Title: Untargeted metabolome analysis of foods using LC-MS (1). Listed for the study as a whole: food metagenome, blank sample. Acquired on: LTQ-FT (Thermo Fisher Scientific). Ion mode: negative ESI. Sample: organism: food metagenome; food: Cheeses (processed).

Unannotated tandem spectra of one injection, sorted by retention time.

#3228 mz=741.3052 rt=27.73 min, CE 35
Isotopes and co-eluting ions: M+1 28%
594.3345 <0.01>
595.3571 <0.03>
608.3984 <0.03>
609.3591 <0.07>
662.3435 <0.03>
663.3057 <0.01>
679.4272 <0.04>
680.4747 <0.06>
698.5026 <0.02>
706.3894 <0.10>
707.3865 <0.11>
723.3248 <0.44>
724.3591 <1.00>
725.4755 <0.02>

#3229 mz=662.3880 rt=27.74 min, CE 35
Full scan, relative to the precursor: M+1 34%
195.0814 <0.04>
237.1812 <0.03>
238.0839 <0.09>
256.1958 <0.05>
292.3358 <0.05>
359.3403 <0.05>
386.3652 <0.05>
403.2611 <1.00>
497.4519 <0.36>
582.3217 <0.03>
600.4265 <0.12>
618.3836 <0.06>
632.3765 <0.03>
644.4048 <0.48>

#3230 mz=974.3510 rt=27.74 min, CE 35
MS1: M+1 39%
531.3831 <0.02>
556.4725 <0.03>
570.3864 <0.03>
582.5141 <0.01>
600.3787 <0.05>
618.3447 <0.06>
729.2059 <0.05>
747.4081 <0.15>
845.5840 <0.06>
858.4294 <0.15>
876.4039 <1.00>
944.5754 <0.02>
956.3862 <0.60>

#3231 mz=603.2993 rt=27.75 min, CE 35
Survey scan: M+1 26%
331.2852 <0.05>
375.2180 <0.03>
412.3268 <0.05>
470.3438 <0.04>
511.3915 <0.11>
514.3771 <0.04>
523.4254 <0.14>
541.3066 <0.37>
555.4791 <0.20>
559.4412 <0.82>
567.3285 <0.15>
572.3611 <0.12>
573.4937 <0.20>
585.2792 <1.00>

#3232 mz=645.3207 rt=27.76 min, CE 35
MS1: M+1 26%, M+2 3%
572.4576 <0.02>
573.3688 <0.02>
584.3367 <0.01>
602.3191 <1.00>
603.3679 <0.37>
616.2869 <0.03>
617.4876 <0.01>
628.3756 <0.03>
629.3627 <0.02>

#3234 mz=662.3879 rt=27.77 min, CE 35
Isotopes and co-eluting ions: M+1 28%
195.1993 <0.02>
237.2082 <0.03>
238.2104 <0.08>
256.0938 <0.06>
292.2686 <0.02>
342.3505 <0.02>
359.3741 <0.05>
386.3454 <0.04>
403.2409 <1.00>
453.3600 <0.03>
497.4202 <0.37>
600.3969 <0.08>
618.3972 <0.03>
644.4810 <0.40>

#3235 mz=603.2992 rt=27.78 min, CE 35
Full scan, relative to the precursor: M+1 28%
313.3032 <0.03>
331.3029 <0.04>
412.2414 <0.04>
470.3270 <0.04>
511.2987 <0.09>
523.4340 <0.14>
541.3604 <0.41>
555.5043 <0.22>
559.4028 <0.84>
567.3274 <0.25>
572.4180 <0.09>
573.3488 <0.22>
584.2665 <0.04>
585.4428 <1.00>

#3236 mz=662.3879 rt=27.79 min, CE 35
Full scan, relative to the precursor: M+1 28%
238.1497 <0.09>
256.2160 <0.05>
257.2152 <0.03>
292.3289 <0.03>
359.3301 <0.04>
386.4290 <0.03>
403.2850 <1.00>
404.2955 <0.30>
453.3774 <0.04>
497.4430 <0.38>
498.5110 <0.12>
600.4902 <0.03>
644.4583 <0.42>
645.5380 <0.20>

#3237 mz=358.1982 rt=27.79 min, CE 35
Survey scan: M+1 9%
115.9086 <0.01>
128.0241 <0.46>
130.0815 <0.05>
146.0539 <0.07>
185.1340 <0.01>
209.0734 <0.26>
211.1775 <0.01>
223.1295 <0.19>
229.1452 <1.00>
243.9652 <0.02>
314.3824 <0.20>
339.2892 <0.04>
340.3083 <0.04>

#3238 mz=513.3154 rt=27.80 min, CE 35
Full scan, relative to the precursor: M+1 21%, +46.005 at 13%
173.0987 <0.06>
268.1199 <0.04>
384.3461 <0.02>
399.4635 <0.07>
435.4792 <0.05>
436.4638 <0.04>
437.3951 <0.05>
453.3445 <0.07>
454.4401 <0.11>
461.3754 <0.02>
471.4564 <0.45>
479.3746 <0.44>
495.2291 <0.04>
496.3671 <1.00>

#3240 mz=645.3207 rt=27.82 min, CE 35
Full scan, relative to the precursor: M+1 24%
571.4162 <0.04>
601.3521 <1.00>
615.4742 <0.03>
627.3773 <0.03>

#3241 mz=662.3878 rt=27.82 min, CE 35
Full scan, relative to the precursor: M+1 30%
195.2253 <0.02>
237.1775 <0.03>
238.1281 <0.08>
256.2604 <0.03>
292.2093 <0.02>
342.2397 <0.02>
359.3389 <0.04>
386.3474 <0.04>
403.2670 <1.00>
409.4681 <0.02>
453.4092 <0.03>
497.5005 <0.33>
600.4987 <0.04>
644.4795 <0.42>

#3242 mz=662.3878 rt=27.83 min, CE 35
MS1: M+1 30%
237.1868 <0.03>
238.1781 <0.09>
256.2168 <0.06>
292.2830 <0.03>
359.2883 <0.04>
386.3550 <0.04>
403.3026 <1.00>
404.2913 <0.24>
453.4471 <0.02>
497.4356 <0.35>
498.4150 <0.10>
600.4005 <0.03>
644.4376 <0.40>
645.5096 <0.14>

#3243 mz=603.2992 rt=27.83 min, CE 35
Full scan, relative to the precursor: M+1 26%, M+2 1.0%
331.3122 <0.06>
412.3225 <0.04>
470.3732 <0.04>
511.4461 <0.09>
523.3784 <0.17>
529.2908 <0.03>
541.4331 <0.41>
555.3890 <0.24>
558.8499 <0.04>
559.4984 <0.89>
567.3287 <0.21>
572.3298 <0.07>
573.4237 <0.22>
585.2744 <1.00>

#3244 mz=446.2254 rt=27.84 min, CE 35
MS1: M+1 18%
167.0058 <0.02>
187.1301 <0.02>
197.0876 <0.02>
217.1070 <0.06>
253.2035 <0.02>
285.1256 <0.04>
297.1530 <0.02>
372.2879 <0.19>
384.2259 <0.02>
398.3520 <0.02>
401.3867 <0.03>
402.3561 <0.36>
416.2590 <1.00>
428.2711 <0.09>

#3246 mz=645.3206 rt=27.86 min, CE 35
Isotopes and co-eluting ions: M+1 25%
571.5015 <0.04>
601.3704 <1.00>
615.3871 <0.03>
627.3569 <0.03>

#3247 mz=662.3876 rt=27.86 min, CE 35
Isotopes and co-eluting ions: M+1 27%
195.1377 <0.03>
238.1684 <0.10>
256.1754 <0.05>
257.1731 <0.02>
292.2171 <0.03>
359.2869 <0.04>
386.3403 <0.04>
403.3036 <1.00>
404.2663 <0.27>
497.4305 <0.34>
498.4106 <0.10>
600.4710 <0.03>
644.4395 <0.40>
645.4668 <0.16>

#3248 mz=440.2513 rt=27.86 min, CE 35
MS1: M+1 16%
139.1292 <0.01>
184.2074 <0.06>
210.0517 <0.36>
211.1188 <0.21>
228.1179 <0.37>
292.2983 <0.01>
307.3356 <0.11>
325.2311 <1.00>
396.4131 <0.04>
412.2374 <0.01>
422.2982 <0.99>

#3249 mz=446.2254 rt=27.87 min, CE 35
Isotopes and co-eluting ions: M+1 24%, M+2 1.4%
167.0414 <0.01>
187.1100 <0.03>
197.1087 <0.02>
209.1267 <0.02>
217.1036 <0.06>
285.1760 <0.03>
297.1042 <0.03>
372.4027 <0.20>
384.2909 <0.02>
398.3607 <0.02>
402.2427 <0.36>
416.2838 <1.00>
427.2644 <0.01>
428.3766 <0.14>

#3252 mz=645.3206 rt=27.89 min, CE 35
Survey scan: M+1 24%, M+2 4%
571.3868 <0.04>
601.3557 <1.00>
615.4941 <0.03>
627.3641 <0.03>

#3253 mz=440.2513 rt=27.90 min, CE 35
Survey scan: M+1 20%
184.0854 <0.07>
210.0794 <0.33>
211.1513 <0.20>
228.1369 <0.30>
307.3574 <0.10>
325.2505 <0.88>
378.3694 <0.02>
396.2544 <0.03>
422.2712 <1.00>

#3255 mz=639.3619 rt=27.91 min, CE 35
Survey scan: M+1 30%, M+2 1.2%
232.2055 <0.15>
233.1112 <0.12>
240.2968 <0.14>
261.1256 <1.00>
266.1113 <0.07>
337.1564 <0.07>
359.3431 <0.16>
377.2695 <0.08>
398.2735 <0.15>
523.1874 <0.07>
524.3242 <0.07>
541.4152 <0.07>
595.3676 <0.21>
621.3162 <0.26>

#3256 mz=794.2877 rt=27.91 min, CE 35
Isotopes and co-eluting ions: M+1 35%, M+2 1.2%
585.3441 <0.02>
620.4094 <0.09>
647.3018 <0.02>
670.3633 <0.01>
690.3356 <0.11>
714.3568 <0.40>
732.2745 <0.02>
758.3907 <0.03>
759.4443 <0.01>
776.2896 <1.00>
777.1051 <0.01>

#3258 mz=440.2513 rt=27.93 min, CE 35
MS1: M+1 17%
184.1072 <0.11>
210.0455 <0.33>
211.1176 <0.21>
228.1732 <0.39>
307.2276 <0.12>
325.2449 <1.00>
396.3228 <0.04>
422.3227 <0.99>

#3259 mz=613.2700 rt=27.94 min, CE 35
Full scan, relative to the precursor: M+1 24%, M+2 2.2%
225.2271 <0.05>
245.1691 <0.19>
255.2145 <0.06>
256.2531 <0.05>
356.1377 <0.30>
374.2793 <0.05>
385.3787 <0.06>
450.2422 <0.05>
454.3408 <0.05>
466.3569 <0.14>
484.2935 <0.07>
498.2636 <0.07>
594.3284 <1.00>
595.3699 <0.40>

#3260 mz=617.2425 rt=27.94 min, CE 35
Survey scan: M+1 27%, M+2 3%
369.3029 <0.03>
397.3209 <0.03>
398.3417 <0.06>
465.7485 <0.01>
467.4471 <0.02>
484.2598 <0.19>
485.3341 <0.02>
502.3652 <0.09>
564.4229 <0.02>
580.6457 <0.03>
581.3253 <0.06>
582.2890 <0.17>
599.2672 <1.00>
600.2829 <0.03>

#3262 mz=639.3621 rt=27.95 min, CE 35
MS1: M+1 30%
188.0767 <0.09>
232.0462 <0.17>
233.1251 <0.11>
240.1748 <0.14>
257.2339 <0.08>
261.1492 <1.00>
337.1474 <0.07>
359.2117 <0.22>
394.3096 <0.09>
398.2617 <0.16>
524.3511 <0.15>
595.4545 <0.16>
603.3916 <0.09>
621.2787 <0.34>

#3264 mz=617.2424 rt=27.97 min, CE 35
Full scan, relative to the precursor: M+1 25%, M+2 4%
369.2484 <0.03>
397.2957 <0.06>
398.2778 <0.10>
466.2672 <0.02>
467.3621 <0.03>
484.2202 <0.23>
485.2529 <0.03>
502.2574 <0.11>
580.6288 <0.02>
581.3058 <0.09>
582.3788 <0.22>
598.5788 <0.13>
599.3210 <1.00>
600.3861 <0.02>

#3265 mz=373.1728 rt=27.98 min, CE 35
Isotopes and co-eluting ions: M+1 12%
127.0177 <0.02>
127.9905 <0.02>
145.0676 <0.11>
210.0982 <0.10>
224.0549 <0.35>
227.1024 <0.04>
241.1392 <0.06>
242.1021 <0.26>
337.1429 <0.08>
338.2775 <0.05>
355.2544 <1.00>
356.2853 <0.68>

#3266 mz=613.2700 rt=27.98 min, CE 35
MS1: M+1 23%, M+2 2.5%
225.1194 <0.12>
238.2537 <0.08>
245.1651 <0.27>
255.0579 <0.07>
256.1733 <0.11>
356.2469 <0.50>
374.1831 <0.11>
385.3381 <0.09>
454.2083 <0.08>
466.3676 <0.16>
484.3245 <0.09>
569.3196 <0.09>
594.3904 <1.00>
595.3785 <0.33>
